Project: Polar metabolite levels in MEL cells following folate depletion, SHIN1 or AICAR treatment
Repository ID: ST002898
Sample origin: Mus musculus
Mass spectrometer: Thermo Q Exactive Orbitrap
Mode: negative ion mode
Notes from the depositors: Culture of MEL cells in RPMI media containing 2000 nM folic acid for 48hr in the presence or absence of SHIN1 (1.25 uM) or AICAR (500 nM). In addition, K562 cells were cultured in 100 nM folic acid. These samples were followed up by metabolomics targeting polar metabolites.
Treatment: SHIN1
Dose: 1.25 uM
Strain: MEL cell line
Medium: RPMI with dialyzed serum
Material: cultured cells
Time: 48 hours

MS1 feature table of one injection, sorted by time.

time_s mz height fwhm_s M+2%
100 808.516 4.6e5 13 -
100 806.501 3.4e5 12 -
100 782.501 3.0e5 13 -
100 786.533 2.5e5 16 -
100 881.522 2.3e5 12 -
100 758.501 2.3e5 16 -
100 465.304 2.1e5 10 -
100 416.760 1.5e5 13 -
100 812.549 1.4e5 16 -
100 379.753 1.2e5 10 -
100 415.753 9.3e4 10 -
100 417.768 8.5e4 12 -
100 462.256 8.4e4 10 -
100 402.745 8.0e4 10 -
100 463.264 7.8e4 10 -
100 392.761 7.2e4 14 -
100 391.753 6.5e4 13 -
100 855.507 6.4e4 13 -
100 856.514 6.2e4 13 -
101 909.552 5.6e5 14 -
101 945.358 3.2e5 12 20
101 473.282 2.5e5 9 -
101 784.516 2.5e5 14 -
101 732.484 2.4e5 16 -
101 488.757 1.6e5 9 -
101 720.498 1.4e5 19 -
101 684.264 1.3e5 9 -
101 713.012 1.0e5 9 -
101 404.761 8.8e4 10 -
101 719.489 8.1e4 15 -
101 656.232 6.8e4 9 -
101 449.249 6.6e4 10 -
101 365.737 6.2e4 14 -
103 365.342 4.9e5 14 -
103 861.553 4.6e5 17 -
103 762.512 4.1e5 17 -
103 760.518 3.5e5 20 -
103 810.534 2.8e5 16 -
103 859.537 2.6e5 13 -
103 857.522 2.5e5 14 -
103 788.522 2.4e5 17 -
103 313.078 2.2e5 16 -
103 697.293 2.0e5 9 -
103 712.296 1.1e5 10 -
103 800.992 1.1e5 7 -
103 353.342 6.7e4 12 -
103 421.226 6.3e4 13 -
104 764.526 7.3e5 20 -
104 738.511 4.8e5 20 -
104 339.200 4.3e5 13 -
104 868.574 3.1e5 19 -
104 367.358 2.7e5 17 -
104 736.495 2.6e5 14 -
104 746.513 2.0e5 16 -
104 337.205 2.0e5 12 -
104 339.327 2.0e5 14 -
104 866.559 1.9e5 16 -
104 892.573 1.8e5 17 -
104 840.543 1.8e5 14 -
104 740.525 1.7e5 23 -
104 894.588 1.4e5 16 -
104 381.231 1.4e5 13 -
104 534.488 1.2e5 13 -
104 787.536 1.2e5 17 -
104 273.127 9.9e4 12 -
104 311.295 9.7e4 13 -
104 425.257 8.7e4 12 -
104 688.494 8.5e4 26 -
104 307.194 8.3e4 10 -
104 645.451 7.6e4 25 -
104 562.521 6.7e4 14 -
104 469.283 6.0e4 10 -
105 536.504 8.3e5 14 6
105 309.174 7.9e5 11 -
105 353.200 5.2e5 11 -
105 844.575 4.7e5 22 -
105 397.226 3.1e5 13 -
105 842.559 2.5e5 22 -
105 722.515 2.5e5 26 -
105 441.252 1.6e5 13 -
105 749.535 1.5e5 22 -
105 750.548 1.4e5 37 -
105 804.542 9.1e4 25 -
105 485.278 8.1e4 14 -
105 571.166 7.7e4 13 -
105 329.191 7.5e4 17 -
105 279.162 6.5e4 10 -
107 311.168 8.7e5 13 4
107 435.957 4.2e5 10 -
107 714.510 1.5e5 29 -
107 870.589 1.4e5 20 -
107 269.248 1.3e5 13 -
107 343.322 1.3e5 14 -
107 564.536 1.1e5 19 -
107 778.528 1.0e5 19 -
107 671.466 8.6e4 22 -
107 279.233 8.4e4 23 -
107 828.578 8.0e4 19 -
107 814.526 6.9e4 14 -
107 776.557 6.6e4 29 -
108 846.590 8.6e5 36 18
108 281.248 7.7e5 19 -
108 790.526 3.9e5 17 -
108 297.153 3.3e5 11 -
108 766.534 2.7e5 33 -
108 644.600 2.7e5 22 -
108 218.986 2.2e5 11 -
108 277.184 2.1e5 10 -
108 816.542 1.9e5 20 -
108 804.579 1.8e5 37 -
108 341.306 1.7e5 14 -
108 232.924 1.6e5 10 -
108 79.957 1.5e5 6 -
108 618.584 1.4e5 19 -
108 389.327 1.3e5 17 -
108 291.199 1.3e5 10 -
108 388.155 1.2e5 13 -
108 698.515 1.2e5 32 -
108 830.594 9.1e4 29 -
108 673.483 8.8e4 37 -
108 599.500 8.6e4 24 -
108 74.737 8.5e4 7 -
108 309.279 8.4e4 11 -
108 632.600 8.2e4 29 -
108 689.476 8.0e4 17 -
108 327.181 8.0e4 45 -
108 717.529 7.2e4 32 -
108 327.232 7.1e4 14 -
108 895.592 7.1e4 16 -
108 741.529 6.6e4 35 -
108 79.956 6.3e4 9 -
110 280.952 9.5e5 7 -
110 369.980 4.4e5 9 -
110 315.290 4.0e5 14 -
110 778.564 2.2e5 39 -
110 806.558 1.9e5 32 -
110 253.217 1.9e5 23 -
110 724.531 1.4e5 37 -
110 832.573 1.3e5 26 -
110 243.123 1.1e5 14 -
110 279.127 7.7e4 6 -
110 297.243 7.7e4 13 -
110 640.401 7.0e4 6 -
110 297.047 6.4e4 19 -
111 390.239 1.7e5 12 -
111 196.984 1.7e5 13 -
111 241.217 1.4e5 14 -
111 447.134 1.1e5 13 -
111 436.244 1.0e5 13 -
111 303.233 7.8e4 23 -
111 269.131 7.7e4 9 -
111 343.170 7.6e4 17 -
111 251.095 6.7e4 6 -
113 303.144 4.3e5 9 -
113 227.201 4.2e5 14 -
113 223.028 1.8e5 20 -
113 299.258 1.3e5 13 -
113 482.175 9.7e4 10 -
113 185.082 6.2e4 12 -
113 269.211 6.1e4 12 -
113 241.055 6.0e4 23 -
114 239.059 6.9e5 16 -
114 309.025 5.3e5 9 -
114 646.615 5.0e5 33 11
114 205.159 4.7e5 16 -
114 168.989 4.5e5 7 -
114 297.146 3.2e5 9 -
114 277.144 3.0e5 12 -
114 212.979 1.6e5 7 -
114 716.526 1.3e5 50 -
114 240.058 1.1e5 14 -
114 221.154 1.1e5 40 -
114 288.998 7.2e4 7 -
114 524.298 6.8e4 16 -
114 213.186 6.4e4 10 -
114 788.550 6.1e4 10 -
116 199.170 4.3e5 12 -
116 219.175 2.4e5 14 -
116 621.306 1.7e5 16 -
116 299.201 1.4e5 12 -
116 643.290 1.1e5 17 -
116 271.227 1.1e5 14 -
116 374.072 8.2e4 10 -
116 236.096 7.9e4 7 -
116 645.306 7.5e4 19 -
116 522.283 7.1e4 17 -
116 221.131 7.0e4 9 -
117 599.320 6.6e5 20 8
117 597.304 6.3e5 17 -
117 269.139 5.4e5 9 -
117 193.090 2.7e5 9 -
117 619.290 2.0e5 16 -
117 239.096 8.7e4 6 -
117 447.095 8.1e4 7 -
117 463.089 7.9e4 7 -
118 582.341 6.4e5 17 -
118 407.083 1.9e5 12 -
118 268.046 1.3e5 10 -
118 211.134 9.1e4 10 -
118 421.164 8.7e4 16 -
118 464.314 8.0e4 22 -
118 437.267 7.0e4 20 -
118 480.309 7.0e4 19 -
118 517.083 6.5e4 7 -
120 185.154 4.8e5 10 -
120 282.207 4.0e5 12 -
120 242.030 3.3e5 9 -
120 478.293 2.3e5 19 -
120 435.095 1.9e5 13 -
120 253.144 1.9e5 10 -
120 496.267 1.5e5 16 -
120 282.025 1.5e5 10 -
120 226.181 1.4e5 19 -
120 436.283 1.3e5 19 -
120 331.030 1.2e5 12 -
120 467.277 8.2e4 20 -
120 209.154 7.1e4 9 -
121 254.030 4.5e5 9 -
121 584.357 3.5e5 20 -
121 409.236 2.5e5 17 -
121 273.025 2.1e5 12 -
121 571.289 2.0e5 16 -
121 460.165 1.6e5 13 -
121 435.251 1.5e5 20 -
121 807.597 1.5e5 88 -
121 742.541 1.1e5 48 -
121 268.191 1.1e5 10 -
121 335.140 1.1e5 10 -
121 481.246 8.9e4 36 -
121 726.546 8.8e4 73 -
121 709.612 8.5e4 33 -
121 270.207 7.4e4 10 -
121 263.139 6.8e4 9 -
121 569.273 6.4e4 12 -
123 498.289 4.7e5 13 -
123 166.040 4.1e5 7 -
123 149.009 3.3e5 7 -
123 822.579 2.2e5 49 -
123 554.310 2.1e5 14 -
123 452.278 1.8e5 16 -
123 481.748 1.0e5 30 -
123 197.049 1.0e5 6 -
123 155.107 9.6e4 17 -
123 568.362 9.0e4 17 -
123 296.041 8.4e4 22 -
123 580.326 7.8e4 16 -
123 377.073 7.7e4 35 -
123 395.257 6.9e4 17 -
123 494.253 6.4e4 33 -
124 243.014 8.2e5 7 -
124 255.014 2.2e5 9 -
124 433.079 1.7e5 9 -
124 221.081 1.1e5 10 -
124 411.068 9.1e4 10 -
124 701.535 7.8e4 56 -
124 479.297 6.3e4 17 -
124 699.496 6.0e4 40 -
126 289.101 2.3e5 9 -
126 316.031 2.1e5 9 -
126 542.345 2.1e5 17 -
126 273.061 2.1e5 9 -
126 176.071 1.8e5 13 -
126 528.293 1.6e5 16 -
126 313.056 1.4e5 10 -
126 177.092 1.4e5 9 -
126 451.089 9.5e4 12 -
126 251.030 7.9e4 19 -
126 470.254 7.9e4 29 -
126 201.113 7.1e4 13 -
126 173.118 6.0e4 17 -
127 285.025 8.7e5 10 -
127 209.056 8.0e5 7 -
127 210.040 5.4e5 14 -
127 174.040 3.9e5 7 -
127 806.594 3.1e5 81 -
127 114.019 2.9e5 7 -
127 211.024 2.4e5 10 -
127 125.012 2.0e5 9 -
127 281.041 1.8e5 10 -
127 283.057 1.5e5 17 -
127 230.066 1.3e5 10 -
127 373.041 9.4e4 10 -
127 441.263 8.4e4 13 -
127 434.095 8.1e4 20 -
127 239.092 8.0e4 7 -
127 320.102 7.9e4 17 -
129 319.118 5.3e5 9 -
129 270.061 4.4e5 14 -
129 240.160 3.3e5 9 -
129 283.191 2.9e5 13 -
129 229.134 2.9e5 9 -
129 353.209 1.7e5 13 -
129 482.253 1.6e5 29 -
129 341.281 1.2e5 10 -
129 391.051 1.1e5 12 -
129 397.236 1.1e5 14 -
129 763.564 1.0e5 46 -
129 402.067 8.5e4 12 -
129 343.088 8.2e4 6 -
129 185.118 7.9e4 14 -
129 233.093 7.5e4 6 -
129 297.025 6.0e4 12 -
130 72.993 8.9e5 7 -
130 133.014 6.7e5 7 -
130 227.019 4.2e5 9 -
130 370.108 3.3e5 9 -
130 238.035 3.0e5 9 -
130 465.105 2.7e5 9 -
130 423.095 2.5e5 12 -
130 314.015 2.0e5 10 -
130 309.183 1.7e5 12 -
130 151.113 1.4e5 9 -
130 305.051 1.3e5 16 -
130 276.072 1.2e5 10 -
130 239.103 1.1e5 7 -
130 258.028 9.1e4 7 -
130 464.109 8.7e4 7 -
130 228.065 8.7e4 6 -
130 157.050 8.4e4 13 -
130 257.103 7.6e4 6 -
131 173.009 9.4e5 9 -
131 515.084 5.3e5 9 -
131 203.019 4.8e5 13 -
131 448.306 4.6e5 12 -
131 225.051 2.4e5 10 -
131 131.035 2.2e5 9 -
131 593.062 2.1e5 9 -
131 166.014 1.9e5 13 -
131 113.061 1.3e5 12 -
131 514.087 1.3e5 9 -
131 347.061 1.3e5 13 -
131 195.102 1.2e5 9 -
131 328.067 1.1e5 35 -
131 391.285 9.4e4 7 -
131 400.088 7.7e4 9 -
131 169.123 6.9e4 14 -
133 228.051 9.2e5 7 -
133 264.998 8.1e5 9 -
133 187.007 6.0e5 7 -
133 265.157 3.8e5 10 -
133 275.040 2.4e5 10 -
133 481.100 1.9e5 10 -
133 284.041 1.9e5 13 -
133 218.066 1.7e5 7 -
133 225.003 1.3e5 9 -
133 266.030 1.2e5 9 -
133 249.160 1.2e5 7 -
133 141.092 1.1e5 12 -
133 233.030 1.0e5 9 -
133 312.072 8.5e4 17 -
133 252.051 8.3e4 12 -
133 280.046 6.9e4 9 -
134 197.056 9.5e5 7 -
134 283.045 8.3e5 7 -
134 453.105 7.9e5 7 -
134 196.025 7.2e5 10 -
134 113.012 6.6e5 7 -
134 255.062 3.6e5 7 -
134 171.102 3.3e5 9 -
134 111.045 2.7e5 7 -
134 452.109 2.1e5 7 -
134 237.040 1.8e5 9 -
134 224.056 1.7e5 12 -
134 228.160 1.7e5 6 -
134 295.057 1.7e5 7 -
134 141.019 1.6e5 13 -
134 171.029 1.5e5 26 -
134 331.067 1.5e5 13 -
134 348.057 1.5e5 4 -
134 243.050 1.4e5 14 -
134 127.076 1.4e5 6 -
134 607.115 1.4e5 10 -
134 958.521 1.4e5 17 -
134 308.234 1.3e5 7 -
134 246.061 1.2e5 9 -
134 198.004 1.1e5 9 -
134 483.260 1.0e5 20 -
134 363.057 1.0e5 17 -
134 180.030 1.0e5 14 -
134 187.097 8.7e4 9 -
134 170.028 8.7e4 7 -
134 230.030 8.3e4 6 -
134 269.175 8.2e4 7 -
134 310.056 8.1e4 25 -
134 136.040 8.1e4 19 -
134 213.040 7.2e4 19 -
136 185.027 9.6e5 9 -
136 159.030 8.8e5 14 -
136 219.051 7.6e5 7 -
136 405.084 6.7e5 7 -
136 226.035 6.2e5 16 -
136 333.046 5.3e5 10 -
136 183.030 5.2e5 7 -
136 272.077 5.0e5 9 -
136 244.046 4.7e5 7 -
136 483.115 4.4e5 43 -
136 262.578 3.9e5 6 -
136 241.084 3.8e5 6 -
136 211.036 3.7e5 9 -
136 254.697 3.4e5 6 -
